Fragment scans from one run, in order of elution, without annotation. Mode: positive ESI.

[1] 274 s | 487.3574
127.045  74
133.045  58
133.082  63
180.945  67
200.930  61
202.054  69
229.139  63
234.057  72
287.048  100
299.225  64
331.087  59
341.036  69
341.282  62
350.654  70
352.198  68
353.181  63
354.192  67
361.048  59
368.005  61
368.696  62
411.184  72
467.771  65

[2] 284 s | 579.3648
97.022  14
230.991  21
243.140  12
249.003  24
267.068  13
279.053  12
285.967  16
287.122  21
335.108  12
341.052  28
353.265  100
354.266  29
357.155  12
387.019  12
401.098  13
494.171  12
513.305  17
516.471  14
556.759  17
561.271  21
576.660  12
577.322  13

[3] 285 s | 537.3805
127.041  52
173.074  49
185.045  48
213.158  48
223.133  100
239.233  48
261.136  49
273.072  48
277.221  57
305.119  56
345.208  49
384.881  49
414.816  49
447.196  49
479.307  51
498.490  54
519.494  55
520.272  54
528.997  52
534.646  62
534.963  53
535.622  51

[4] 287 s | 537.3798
179.114  69
196.057  74
239.239  79
240.242  69
259.256  90
267.162  98
292.928  78
299.187  79
313.206  76
318.212  67
334.122  79
390.056  78
407.934  90
419.107  78
434.196  69
438.070  78
450.190  78
467.263  84
474.180  91
489.257  100
510.906  81
535.289  90

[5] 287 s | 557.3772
109.104  6
123.119  8
193.010  7
193.090  7
207.138  6
209.019  6
214.147  8
219.168  7
239.234  52
240.238  12
257.246  12
287.109  6
288.926  6
313.272  100
314.274  25
331.283  53
332.288  7
380.342  6
392.138  7
421.212  6
519.492  7
539.290  8

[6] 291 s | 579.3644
230.989  7
249.002  10
341.050  12
353.265  100
354.268  32
355.269  6
513.312  7
561.263  13
577.338  5

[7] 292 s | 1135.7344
340.114  8
341.052  8
345.020  7
353.263  43
354.259  10
392.252  6
421.192  6
468.955  7
513.297  7
513.374  10
533.019  6
577.339  8
579.278  100
580.282  26
581.276  16
677.419  7
691.313  6
856.483  6
937.429  7
1042.232  6
1056.122  7
1062.872  7

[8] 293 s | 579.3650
139.136  4
212.975  6
230.989  7
341.051  8
342.047  7
353.265  100
354.266  21
355.270  5
561.266  10
562.616  4
577.354  6

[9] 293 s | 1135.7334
134.994  6
230.990  17
231.141  7
251.007  7
325.011  7
328.854  7
343.031  11
353.265  79
354.271  15
355.271  9
395.273  7
515.328  7
539.216  7
561.265  12
579.280  100
580.281  27
581.293  23
582.284  10
602.296  11
616.364  7
753.138  9
925.882  7

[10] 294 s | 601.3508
111.077  15
159.010  15
182.967  17
198.961  27
199.994  19
201.037  15
208.133  18
224.977  16
270.984  100
272.106  15
287.163  18
288.995  16
345.021  22
357.224  17
363.233  15
373.265  17
398.094  16
419.221  15
505.562  17
520.549  16
577.965  16
599.240  20

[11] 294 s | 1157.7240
182.181  10
286.950  9
357.017  9
437.191  8
502.814  10
513.300  15
539.266  9
539.354  14
584.211  8
595.264  22
597.227  9
599.651  8
601.264  100
602.265  28
603.279  13
651.295  9
837.866  9
883.322  8
986.830  9
1093.516  8
1129.187  9
1154.567  8

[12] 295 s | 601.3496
140.070  20
199.002  23
270.986  100
313.190  19
314.203  21
327.203  19
330.968  23
343.029  19
345.024  21
393.267  17
429.288  17
457.732  24
490.036  20
495.868  18
512.594  17
562.743  18
581.265  30
589.935  17
594.997  18
595.242  21
599.056  18
599.244  32

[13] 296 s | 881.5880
182.999  9
206.997  7
219.112  7
264.968  30
282.973  11
331.211  8
398.750  9
437.287  7
472.245  8
516.363  8
548.367  7
567.246  7
578.253  7
579.281  7
581.275  9
595.242  100
596.245  22
597.236  8
601.262  41
602.266  8
613.257  25
636.460  10

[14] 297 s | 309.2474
99.079  8
110.102  8
123.042  9
127.072  7
149.094  100
166.097  21
193.124  8
195.097  24
207.096  8
229.082  8
230.047  9
233.081  7
245.037  10
250.224  11
264.212  8
275.192  10
291.192  25
292.202  12
293.209  55
294.213  22
307.155  16
307.223  9

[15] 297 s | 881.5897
161.127  5
206.964  6
227.194  8
240.155  6
246.958  6
279.043  6
294.182  6
354.282  7
369.223  8
375.036  6
387.262  6
409.209  6
455.275  6
521.358  6
579.271  9
595.245  100
595.402  7
596.246  38
601.264  17
602.300  6
613.253  8
614.250  9

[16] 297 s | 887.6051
331.135  5
341.047  5
353.264  14
354.269  10
380.991  5
444.344  4
579.282  11
580.274  4
595.239  5
599.240  5
600.948  5
601.153  5
601.260  100
602.262  29
603.260  8
604.260  6
669.259  5
749.238  5
760.946  5
810.264  4
884.394  5
885.476  4

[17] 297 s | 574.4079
183.101  19
203.164  19
227.098  21
230.993  19
261.117  31
274.936  26
282.976  21
313.209  25
313.271  42
331.284  79
332.287  22
334.296  19
353.265  100
357.010  19
362.172  21
389.176  20
393.265  18
395.269  29
506.144  22
529.276  23
570.868  19
571.858  20

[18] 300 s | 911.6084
281.131  7
332.149  7
343.038  12
345.024  7
359.070  8
413.237  7
430.266  6
544.738  9
564.988  6
572.315  9
595.242  14
596.239  8
597.241  11
601.261  100
601.500  6
602.266  35
603.262  12
604.262  9
756.391  8
851.226  7
885.986  7
909.458  9

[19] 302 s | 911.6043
47.966  7
228.113  7
267.032  6
271.165  6
313.179  6
315.156  6
318.980  6
353.265  8
404.909  6
540.289  6
550.961  6
589.302  5
596.250  6
597.263  6
598.239  9
601.262  100
602.266  36
603.266  11
605.406  6
863.141  6
894.573  6
909.461  7

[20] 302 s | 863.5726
121.068  6
165.087  6
212.980  10
264.964  6
353.267  64
354.270  7
355.163  7
369.226  8
395.277  8
415.185  6
507.206  6
513.294  12
563.244  7
565.116  7
579.278  100
580.281  36
595.242  20
596.240  22
597.203  6
597.266  7
601.256  9
613.244  7

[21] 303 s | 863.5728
249.000  21
255.177  8
282.977  15
317.124  8
353.263  51
354.268  19
435.254  9
446.196  7
463.122  7
514.303  8
523.243  8
577.371  8
579.277  100
580.295  18
581.267  8
582.273  7
586.171  8
595.242  39
596.250  14
597.241  18
601.266  8
613.251  16

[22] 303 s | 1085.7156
211.063  10
221.084  7
264.971  7
353.275  8
388.242  7
513.298  10
514.323  7
537.065  7
577.246  7
595.243  100
596.245  15
597.255  8
598.234  10
601.264  60
602.268  8
615.251  7
684.664  11
781.310  7
788.374  8
830.775  7
997.565  7
1027.336  8

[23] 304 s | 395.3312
152.042  24
265.136  28
267.839  24
276.139  28
288.176  29
303.117  29
315.189  100
316.200  47
319.221  28
320.226  42
321.191  24
340.188  30
349.166  37
352.158  25
353.054  40
354.065  28
357.154  26
366.198  25
373.170  28
381.255  24
393.207  59
393.255  28

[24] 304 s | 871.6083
95.081  10
251.030  11
275.201  14
288.960  10
313.171  10
315.201  16
353.263  66
354.267  23
355.270  14
395.270  10
513.295  20
551.719  11
562.244  11
578.550  11
579.279  100
580.282  43
582.276  12
595.239  25
601.258  64
602.268  21
603.263  14
869.476  15

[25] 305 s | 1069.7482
69.879  6
292.186  5
314.129  4
348.184  5
377.194  4
425.335  4
504.722  4
510.578  5
513.300  100
514.307  28
515.309  12
562.277  5
580.268  4
601.295  5
923.892  5

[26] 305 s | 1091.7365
109.025  9
164.988  9
181.117  9
193.123  9
210.185  9
255.129  8
257.244  9
277.106  9
311.254  9
313.273  12
349.195  10
465.132  9
488.289  8
514.310  11
537.148  8
539.285  78
539.388  11
540.289  19
597.245  14
601.259  100
602.264  29
602.325  11

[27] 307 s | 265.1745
94.017  46
98.983  58
121.104  29
124.972  37
130.999  63
134.996  32
147.028  31
149.017  37
151.023  35
151.150  34
156.033  100
168.141  33
177.119  34
179.071  43
193.115  29
201.009  34
205.107  33
214.121  31
216.036  31
222.225  29
223.059  33
263.128  53

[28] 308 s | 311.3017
97.063  7
125.108  7
135.029  9
140.148  8
149.029  7
149.095  8
149.146  7
151.111  7
154.128  8
205.780  8
207.098  100
208.101  13
213.080  7
221.114  8
225.987  7
237.218  9
246.088  8
276.215  8
278.167  8
281.182  10
293.209  16
309.201  34

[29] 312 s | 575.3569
112.992  28
137.120  24
162.933  21
235.133  21
239.240  21
249.008  41
288.226  28
293.043  23
313.268  43
314.282  38
319.171  24
331.284  24
341.047  22
353.265  100
359.175  22
361.684  24
379.202  21
478.566  22
500.234  24
502.240  22
529.266  26
555.243  23

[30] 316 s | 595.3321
135.054  52
136.922  51
158.995  49
171.010  49
173.096  51
201.001  44
256.030  49
264.969  100
282.973  46
306.209  47
307.198  44
313.203  50
321.166  45
337.199  53
370.227  60
397.174  49
419.279  46
490.125  60
493.275  45
592.388  58
592.869  49
593.309  52

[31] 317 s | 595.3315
203.026  55
204.946  63
210.107  63
226.946  82
277.139  58
282.977  83
295.186  67
309.218  57
315.033  59
335.130  60
369.159  55
447.025  55
449.051  53
467.184  84
483.814  58
517.771  76
527.159  62
528.298  58
535.227  54
574.346  61
592.349  100
592.386  75

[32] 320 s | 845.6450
155.087  81
252.207  68
263.086  77
273.134  72
314.182  82
316.072  70
395.415  81
401.218  74
408.027  75
433.413  89
455.270  84
485.198  74
530.841  70
552.251  82
660.526  70
685.986  81
722.325  79
723.037  100
753.297  81
753.832  77
774.411  70
845.643  70

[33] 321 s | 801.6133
132.992  96
241.115  88
305.074  75
338.274  79
341.216  95
371.181  91
376.247  72
401.218  86
430.923  72
431.179  82
461.231  74
487.357  72
494.151  82
498.256  89
519.280  72
521.263  100
639.361  74
682.946  98
723.414  86
743.883  75
754.434  75
790.890  81

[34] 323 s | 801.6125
121.099  96
303.214  86
345.013  80
349.173  84
353.193  80
354.279  91
363.211  82
415.072  77
445.213  79
467.118  84
483.329  77
508.281  84
571.712  96
618.353  79
639.417  79
645.308  77
649.785  86
652.425  100
720.269  77
726.445  89
755.337  80
756.300  77

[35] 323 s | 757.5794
149.092  64
184.067  64
188.046  100
199.025  67
233.115  73
234.186  66
273.023  61
275.158  67
281.179  72
309.256  61
371.185  80
376.916  66
485.260  61
489.232  69
508.822  70
519.235  77
535.766  89
570.209  75
617.215  83
617.764  66
625.270  62
657.518  73

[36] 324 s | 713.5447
224.041  77
225.085  64
312.161  61
319.232  63
328.670  69
329.172  72
330.202  67
331.151  78
337.134  72
355.227  61
357.142  70
372.886  63
373.109  73
484.117  67
497.204  64
533.346  64
576.112  81
601.249  100
624.763  77
627.023  94
636.090  67
710.958  86

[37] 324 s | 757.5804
123.115  75
147.082  73
165.097  97
173.096  76
213.057  86
216.088  92
276.159  73
305.172  86
315.178  76
395.012  87
437.171  78
463.156  79
509.185  75
603.268  84
631.901  76
687.979  73
693.088  75
703.078  84
724.467  87
742.142  75
754.518  100
755.079  76

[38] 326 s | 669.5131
149.065  82
177.167  77
199.157  100
213.059  87
242.145  90
246.063  69
246.953  68
295.194  84
314.178  95
327.884  73
331.772  69
331.928  81
371.204  76
437.208  90
481.147  74
530.834  84
531.258  74
557.290  71
602.275  79
666.421  71
667.315  84
667.409  77

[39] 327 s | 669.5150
165.154  69
175.065  84
184.107  71
186.081  69
200.101  76
202.130  65
217.119  72
227.209  79
334.158  68
339.007  65
341.201  65
419.221  88
530.261  73
540.520  66
557.302  84
591.807  66
601.268  100
631.040  71
659.836  71
666.435  66
666.472  88
667.308  68

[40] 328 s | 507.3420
95.083  23
108.906  27
147.034  34
176.989  70
187.095  30
195.000  100
195.033  31
219.068  24
239.233  42
249.166  24
269.147  24
271.017  26
293.139  27
313.270  52
314.270  27
319.093  24
329.269  24
415.234  25
444.226  24
455.208  25
459.160  25
507.336  32

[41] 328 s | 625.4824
169.059  74
172.068  81
193.106  76
197.117  83
201.110  76
216.978  72
240.100  83
246.104  85
259.118  96
288.172  89
331.294  83
332.102  80
341.201  87
353.196  80
358.998  80
369.220  76
376.186  70
382.235  70
389.788  100
513.261  80
575.242  76
608.362  72

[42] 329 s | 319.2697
127.061  13
136.927  10
147.120  10
155.065  12
162.801  10
162.974  16
191.017  16
193.051  10
194.924  10
195.116  12
197.072  10
211.152  12
242.280  16
290.168  10
291.183  10
296.700  10
297.204  10
301.212  76
302.217  18
317.128  12
317.166  13
317.208  100

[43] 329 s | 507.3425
83.992  36
145.069  49
147.026  42
180.132  34
195.000  100
205.143  44
234.191  36
263.127  36
269.036  76
307.177  40
309.158  37
310.026  36
315.290  40
372.170  46
408.734  40
415.218  58
416.966  36
420.207  39
434.316  38
438.527  37
451.156  34
466.261  39

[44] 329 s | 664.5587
133.088  83
157.101  47
163.086  48
198.977  47
199.033  48
215.100  48
227.128  49
228.943  53
265.162  47
281.098  45
301.159  46
348.285  45
358.158  47
366.952  45
383.258  46
418.492  52
462.384  45
510.433  53
597.328  70
623.285  48
646.019  54
647.423  100

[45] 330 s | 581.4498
163.116  10
186.048  12
230.119  11
265.251  19
266.253  11
295.152  11
339.282  11
341.047  13
353.260  13
354.267  10
355.672  11
357.295  12
365.303  10
373.177  11
465.496  11
472.162  10
494.947  11
523.227  12
529.289  10
548.343  11
578.357  10
579.277  100

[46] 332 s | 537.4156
156.078  89
161.130  85
169.082  89
199.089  80
200.138  95
201.079  91
202.079  93
215.086  91
221.182  89
229.148  91
231.213  73
287.148  76
300.210  76
307.149  76
308.144  73
311.155  78
312.157  75
437.237  76
454.770  76
467.031  78
498.504  80
528.482  100

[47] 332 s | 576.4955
61.907  27
111.041  33
133.083  34
147.080  35
235.191  32
277.220  33
303.138  27
330.986  29
341.113  29
343.016  28
353.262  78
361.699  31
383.227  31
401.106  27
426.908  28
447.257  29
448.257  27
474.310  27
496.937  29
523.232  28
559.381  100
560.380  39

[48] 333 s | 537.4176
145.887  56
149.157  56
174.060  56
186.086  63
188.065  59
213.978  67
215.084  100
229.145  58
242.287  56
261.049  58
263.085  60
267.067  55
287.146  81
313.286  55
350.147  55
362.206  64
381.239  62
432.224  81
456.068  58
457.268  58
479.255  59
519.006  67

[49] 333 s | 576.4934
135.045  36
163.119  40
171.072  42
177.127  50
188.092  36
209.075  35
221.779  36
234.197  37
243.118  36
245.149  42
293.115  36
293.213  40
305.161  36
320.089  36
353.264  100
362.187  47
411.083  38
417.694  36
428.138  38
450.083  42
559.382  82
561.261  62

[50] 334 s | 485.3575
109.102  5
155.010  6
173.021  6
255.119  5
313.272  100
314.275  30
315.275  6
393.235  6
449.261  12
471.332  4

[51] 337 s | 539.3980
170.088  5
237.185  4
239.234  4
259.108  4
269.074  5
287.146  4
303.148  5
332.182  4
333.176  5
337.209  4
341.112  4
343.200  4
369.679  5
383.137  4
404.869  4
449.227  5
463.476  4
494.030  4
498.975  4
507.501  5
536.317  5
537.336  100

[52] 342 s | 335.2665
134.068  6
135.076  30
153.083  6
175.117  7
175.220  6
179.959  7
192.109  7
206.127  100
207.097  42
207.127  18
208.099  8
222.094  7
234.154  6
235.131  9
238.130  6
239.117  6
248.174  14
257.975  6
258.275  6
277.225  6
289.176  9
333.203  19

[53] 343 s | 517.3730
115.115  56
158.922  63
161.990  61
166.096  84
179.066  56
227.199  96
228.196  63
230.080  59
293.088  64
296.093  59
296.190  75
317.205  60
347.208  57
356.653  69
375.152  56
393.163  59
396.191  57
420.191  63
425.179  59
499.753  61
514.316  91
515.310  100

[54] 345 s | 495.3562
156.097  52
167.144  52
172.933  46
213.987  51
241.078  47
260.109  54
274.138  48
280.175  59
288.922  59
305.159  47
321.144  47
327.203  47
355.170  49
387.756  47
440.192  47
447.169  96
464.205  56
475.819  56
481.304  54
492.272  48
493.311  100
495.360  48

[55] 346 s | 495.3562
154.087  24
199.092  26
217.104  22
221.137  23
227.201  57
277.094  27
320.075  22
321.697  24
335.224  30
343.211  25
345.900  25
363.093  24
366.163  22
391.188  23
395.054  26
401.165  28
418.211  23
430.220  23
447.189  24
456.192  24
492.787  24
493.311  100

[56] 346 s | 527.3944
135.042  38
160.045  35
163.144  34
188.098  37
208.104  35
209.988  36
220.939  42
249.157  34
273.085  36
278.110  37
290.090  32
304.101  37
373.199  37
401.153  37
428.224  37
495.277  55
495.794  36
524.325  83
524.812  37
524.828  100
525.040  41
525.327  55

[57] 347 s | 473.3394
121.059  32
148.109  38
166.044  30
209.058  29
218.079  31
227.200  100
229.073  31
237.090  40
247.184  34
337.202  37
343.878  28
380.117  31
382.106  29
402.154  31
435.229  29
453.759  35
455.328  40
459.266  29
462.277  30
462.538  37
471.274  37
471.410  34

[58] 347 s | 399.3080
143.009  10
163.107  5
198.208  4
199.072  81
200.075  12
225.086  5
243.121  5
296.286  5
299.160  100
300.163  15
301.163  4
317.197  6
323.219  26
324.219  11
325.180  4
328.193  4
397.039  5
397.236  9

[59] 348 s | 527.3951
115.038  34
185.045  49
265.207  44
305.150  28
313.177  30
315.124  42
322.021  28
323.144  34
327.264  30
343.211  28
344.166  30
371.176  35
395.058  32
447.238  38
450.248  33
503.791  32
505.794  30
520.299  34
524.320  100
524.826  100
525.792  36
525.824  30

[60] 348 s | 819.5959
321.141  13
421.231  100
422.235  28
423.232  6

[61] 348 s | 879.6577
173.132  64
184.061  93
197.011  67
226.951  68
234.030  77
279.229  65
348.191  80
373.103  64
418.243  64
421.239  100
422.237  96
520.694  87
596.890  59
599.714  61
714.422  64
727.843  64
738.356  84
757.091  64
817.519  61
841.764  61
859.443  83
877.597  83

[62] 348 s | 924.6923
111.083  6
229.073  4
230.956  5
279.033  4
306.204  6
347.196  4
351.179  8
421.232  7
491.371  4
527.328  5
543.958  4
579.377  5
595.321  4
601.269  5
615.279  9
677.965  8
727.441  4
747.343  5
789.986  5
881.188  4
922.007  100
923.011  30

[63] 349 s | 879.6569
195.058  60
221.140  52
314.270  53
325.161  61
353.263  52
375.904  51
421.234  100
427.187  52
537.309  59
568.313  52
572.334  80
574.078  52
579.289  79
595.249  65
647.330  62
653.380  58
656.236  54
712.916  61
778.786  60
787.406  53
832.650  53
876.664  55

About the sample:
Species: Cyanobacteria
Acquired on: maXis
Preparation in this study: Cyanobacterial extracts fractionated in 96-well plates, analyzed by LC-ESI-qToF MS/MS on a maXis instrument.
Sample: method: LC-ESI-qToF MS/MS, maXis
Title: Cyanobacteria
